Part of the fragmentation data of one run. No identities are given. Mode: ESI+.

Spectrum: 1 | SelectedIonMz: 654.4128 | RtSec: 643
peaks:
[135.106,27]
[196.989,37]
[196.997,32]
[199.008,37]
[199.017,39]
[200.022,27]
[201.011,31]
[207.089,26]
[210.125,28]
[210.144,29]
[210.153,31]
[233.140,31]
[233.150,37]
[256.242,34]
[256.252,29]
[377.282,31]
[377.294,57]
[377.307,100]
[377.319,98]
[377.331,52]
[387.165,30]
[411.660,88]
[411.685,81]
[411.763,48]
[415.237,27]
[649.848,66]
[649.881,33]
[649.978,44]

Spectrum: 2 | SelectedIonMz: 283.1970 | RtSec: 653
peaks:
[119.090,71]
[123.108,48]
[133.098,83]
[134.980,64]
[156.923,83]
[161.112,62]
[167.075,76]
[175.107,100]
[175.141,50]
[183.114,60]
[199.008,74]
[199.152,55]
[201.029,50]
[201.155,60]
[227.186,64]

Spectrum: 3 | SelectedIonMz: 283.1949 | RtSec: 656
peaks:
[97.098,57]
[97.104,57]
[103.069,72]
[105.091,61]
[107.086,72]
[119.083,41]
[135.076,70]
[137.062,52]
[143.964,37]
[145.094,48]
[184.983,48]
[238.014,100]
[249.004,80]

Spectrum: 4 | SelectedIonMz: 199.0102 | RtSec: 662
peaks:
[98.953,79]
[98.959,91]
[98.965,42]
[102.111,94]
[105.039,100]
[115.015,58]
[148.937,76]
[155.036,73]

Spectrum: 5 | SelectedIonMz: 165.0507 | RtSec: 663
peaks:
[105.052,45]
[155.883,18]
[155.899,24]
[163.028,100]

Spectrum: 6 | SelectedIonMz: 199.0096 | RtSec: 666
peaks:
[95.075,67]
[95.081,88]
[95.087,48]
[115.070,73]
[155.899,36]
[178.995,85]
[197.006,100]

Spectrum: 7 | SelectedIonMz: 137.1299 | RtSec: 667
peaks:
[99.085,67]
[99.092,100]
[99.098,61]

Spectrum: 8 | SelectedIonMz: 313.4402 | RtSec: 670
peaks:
[95.081,17]
[95.087,25]
[95.093,16]
[96.087,18]
[96.093,16]
[98.984,11]
[101.068,11]
[102.111,16]
[102.117,61]
[102.124,100]
[102.130,80]
[102.137,36]
[103.076,15]
[103.082,15]
[109.093,24]
[109.100,31]
[109.106,28]
[109.113,25]
[109.120,12]
[155.899,9]
[157.098,10]
[180.852,14]
[180.860,16]
[183.139,10]
[183.148,11]
[200.885,10]
[200.894,13]
[311.026,9]

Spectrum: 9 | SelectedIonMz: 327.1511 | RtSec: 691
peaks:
[95.093,85]
[95.099,100]
[95.106,56]
[105.065,54]
[105.071,64]
[118.115,62]
[118.122,59]
[128.954,54]
[128.962,38]
[133.054,74]
[133.061,67]
[166.083,69]
[166.091,74]
[180.792,59]
[180.800,74]
[180.809,41]
[186.212,59]
[186.220,85]
[186.229,56]
[192.865,56]
[192.874,64]
[202.021,41]
[209.041,44]
[230.848,49]

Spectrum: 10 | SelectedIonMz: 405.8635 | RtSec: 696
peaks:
[95.087,11]
[102.130,12]
[108.100,15]
[112.052,11]
[121.101,21]
[135.106,11]
[156.987,20]
[158.974,13]
[181.014,11]
[196.997,46]
[199.008,100]
[200.013,43]
[201.002,24]

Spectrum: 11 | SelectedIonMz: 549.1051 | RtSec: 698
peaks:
[102.124,85]
[127.108,26]
[128.904,28]
[133.091,25]
[198.990,40]
[215.014,24]
[297.183,38]
[338.980,21]
[350.262,23]
[353.276,31]
[411.659,88]
[411.685,100]
[411.737,25]
[411.763,79]
[463.216,21]
[500.090,32]
[518.058,31]
[518.087,35]
[520.084,48]
[545.353,28]

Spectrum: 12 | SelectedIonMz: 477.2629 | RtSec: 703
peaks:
[109.100,60]
[109.106,51]
[111.039,40]
[121.094,41]
[135.069,50]
[135.076,70]
[135.084,56]
[169.026,52]
[169.034,41]
[171.970,48]
[181.014,49]
[181.023,61]
[181.074,43]
[181.082,43]
[195.032,43]
[209.059,46]
[212.998,61]
[213.008,65]
[213.017,48]
[242.147,41]
[395.205,64]
[395.217,54]
[411.659,100]
[411.685,100]
[411.763,75]
[413.207,48]
[441.363,41]
[441.377,54]

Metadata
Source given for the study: Fungi
Mass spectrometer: micrOTOF
Preparation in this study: Crude extracts of fungal pure cultures analysed by UPLC-HR-ESI-MS/MS on a micrOTOF instrument.
Study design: Crude extracts of fungal strains isolated from the root endosphere of various plant species across Europe were profiled by UPLC-HR-ESI-MS/MS for chemotaxonomy. Each run is a different strain grown in pure culture, so there is no designed comparison between conditions.
Setting: root endosphere of plants, Europe
Material: crude extract of pure culture
Method: UPLC-HR-ESI-MS/MS micrOTOF
Dataset: Metabolomics-based chemotaxonomy of root endophytic fungi - UPLC-HR-ESI-MS/MS dataset
